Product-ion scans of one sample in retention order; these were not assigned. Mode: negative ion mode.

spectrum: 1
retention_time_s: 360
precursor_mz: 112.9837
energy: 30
mass_to_charge: [68.9190,68.9231,68.9938,69.0328,71.0119,85.0276,86.0228,112.9837]
abundance: [0.08,0.04,1.00,0.20,0.04,0.18,0.03,0.04]

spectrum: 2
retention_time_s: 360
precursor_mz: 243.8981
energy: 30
mass_to_charge: [61.9866,124.8893,197.9048,243.8982]
abundance: [1.00,0.06,0.36,0.41]

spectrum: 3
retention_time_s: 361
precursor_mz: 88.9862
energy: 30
mass_to_charge: [59.0121,60.9913,71.0120,87.0067,88.9861]
abundance: [0.03,1.00,0.11,0.04,0.60]

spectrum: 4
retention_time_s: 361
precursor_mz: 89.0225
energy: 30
mass_to_charge: [60.9914,71.0120,87.0068,89.0225]
abundance: [0.45,0.02,0.03,1.00]

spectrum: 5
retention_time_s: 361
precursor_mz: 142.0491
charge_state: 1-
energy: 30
mass_to_charge: [99.0428,100.0388,114.0541,128.9447,142.0490]
abundance: [0.10,0.05,0.07,0.05,1.00]

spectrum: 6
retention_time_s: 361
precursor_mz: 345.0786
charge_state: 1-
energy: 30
mass_to_charge: [61.9866,78.9572,94.9148,96.9678,99.9241,115.9190,140.8769,150.0404,158.9362,184.8666,202.9273,282.0831,283.0873]
abundance: [1.00,0.03,0.02,0.02,0.02,0.03,0.03,0.19,0.03,0.03,0.03,0.59,0.03]

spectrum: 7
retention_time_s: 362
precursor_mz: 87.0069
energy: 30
mass_to_charge: [58.9010,59.0120,67.5071,87.0069]
abundance: [0.02,0.02,0.35,1.00]

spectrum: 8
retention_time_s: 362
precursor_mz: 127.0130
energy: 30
mass_to_charge: [68.9597,78.0099,82.0278,83.0481,84.0435,85.0275,86.0232,100.0385,117.8494,127.0129]
abundance: [0.19,0.04,0.28,0.05,0.10,0.06,0.06,0.04,0.04,1.00]

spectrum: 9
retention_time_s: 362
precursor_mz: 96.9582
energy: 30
mass_to_charge: [78.9572,96.9582]
abundance: [1.00,0.39]

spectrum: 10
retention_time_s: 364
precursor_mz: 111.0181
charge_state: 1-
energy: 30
mass_to_charge: [67.0172,67.0283,68.0121,69.9367,69.9399,83.0119,111.0181]
abundance: [0.01,0.01,0.01,0.01,0.01,0.01,1.00]

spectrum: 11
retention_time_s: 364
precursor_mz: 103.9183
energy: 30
mass_to_charge: [59.0119,72.9912,75.0070,87.9234,103.9183]
abundance: [0.03,0.09,0.08,0.02,1.00]

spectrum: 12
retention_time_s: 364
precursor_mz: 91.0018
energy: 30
mass_to_charge: [60.9913,62.9955,67.1003,75.0718]
abundance: [0.53,1.00,0.37,0.36]

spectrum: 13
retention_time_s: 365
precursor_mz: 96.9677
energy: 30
mass_to_charge: [78.9572,96.9678]
abundance: [1.00,0.18]

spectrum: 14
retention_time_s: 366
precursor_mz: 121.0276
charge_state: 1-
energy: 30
mass_to_charge: [93.0326,94.0280,108.0197,121.0276]
abundance: [0.01,0.16,0.01,1.00]

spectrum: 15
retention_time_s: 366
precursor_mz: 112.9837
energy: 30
mass_to_charge: [68.9938,69.0328,71.0120,72.0071,85.0277,86.0231,112.9838]
abundance: [1.00,0.30,0.04,0.04,0.25,0.03,0.07]

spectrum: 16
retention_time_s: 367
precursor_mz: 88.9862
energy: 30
mass_to_charge: [59.0120,60.9913,71.0122,87.0070,88.9862]
abundance: [0.08,1.00,0.04,0.04,0.62]

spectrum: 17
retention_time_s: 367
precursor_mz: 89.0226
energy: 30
mass_to_charge: [59.0120,60.9913,71.0120,87.0071,89.0225]
abundance: [0.02,0.39,0.03,0.02,1.00]

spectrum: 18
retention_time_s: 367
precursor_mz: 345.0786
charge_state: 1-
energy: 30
mass_to_charge: [61.9866,78.9571,99.9236,150.0404,202.9268,282.0833,283.0857]
abundance: [1.00,0.08,0.03,0.25,0.02,0.65,0.06]

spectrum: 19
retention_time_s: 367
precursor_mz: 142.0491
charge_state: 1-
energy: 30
mass_to_charge: [99.0431,142.0490]
abundance: [0.13,1.00]

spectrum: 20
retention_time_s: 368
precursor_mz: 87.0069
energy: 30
mass_to_charge: [59.0120,68.1179,69.4163,69.4196,80.0393,87.0069]
abundance: [0.03,0.02,0.02,0.07,0.02,1.00]

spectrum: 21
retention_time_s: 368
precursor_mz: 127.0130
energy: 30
mass_to_charge: [67.9947,67.9987,71.0122,82.0279,83.0485,84.0436,85.0276,86.9809,127.0130]
abundance: [0.28,0.08,0.04,0.17,0.03,0.07,0.04,0.04,1.00]

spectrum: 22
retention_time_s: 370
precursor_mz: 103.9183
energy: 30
mass_to_charge: [59.0119,72.9913,74.0225,75.0070,87.9233,103.9183]
abundance: [0.02,0.07,0.01,0.07,0.02,1.00]

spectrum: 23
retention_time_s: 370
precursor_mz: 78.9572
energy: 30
mass_to_charge: [57.0809,63.9607,64.9524,67.5118,78.9572]
abundance: [0.01,0.04,0.01,0.11,1.00]

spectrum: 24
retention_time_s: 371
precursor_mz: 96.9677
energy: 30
mass_to_charge: [78.9572,96.9678]
abundance: [1.00,0.19]

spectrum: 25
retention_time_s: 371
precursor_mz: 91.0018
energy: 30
mass_to_charge: [62.9955]
abundance: [1.00]

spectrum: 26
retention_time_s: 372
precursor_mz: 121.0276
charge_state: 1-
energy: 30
mass_to_charge: [93.0327,94.0280,108.0197,121.0276]
abundance: [0.01,0.16,0.02,1.00]

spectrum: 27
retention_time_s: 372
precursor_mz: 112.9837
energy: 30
mass_to_charge: [68.9939,69.0328,71.0120,72.0073,85.0275,86.0229,112.9838]
abundance: [1.00,0.36,0.03,0.03,0.20,0.03,0.05]

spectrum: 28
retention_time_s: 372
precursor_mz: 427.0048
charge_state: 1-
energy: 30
mass_to_charge: [78.9571,150.0403,205.9757,218.9830,220.9632,238.9742,249.9655,276.9893,304.9839,305.9875,307.9711,334.9944,337.0125,381.0012]
abundance: [0.03,0.13,0.20,0.09,0.05,0.26,0.41,0.28,1.00,0.09,0.04,0.14,0.04,0.26]

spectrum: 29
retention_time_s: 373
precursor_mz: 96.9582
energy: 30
mass_to_charge: [78.9572,96.9582]
abundance: [1.00,0.36]

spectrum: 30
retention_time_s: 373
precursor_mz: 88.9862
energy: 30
mass_to_charge: [59.0121,60.9913,66.0616,71.0119,87.0070,88.9862]
abundance: [0.04,1.00,0.02,0.04,0.05,0.67]

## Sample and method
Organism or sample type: Homo sapiens
Run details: material: colorectal cancer cells; treatment: nicotinamide 10 mM for 6 h, then pyruvate deprivation; method: negative mode, HSS T3 reversed phase; time: 72 h pyruvate deprivation; strain: RKO; genotype: SIRT3 knockdown (shSIRT3)
Data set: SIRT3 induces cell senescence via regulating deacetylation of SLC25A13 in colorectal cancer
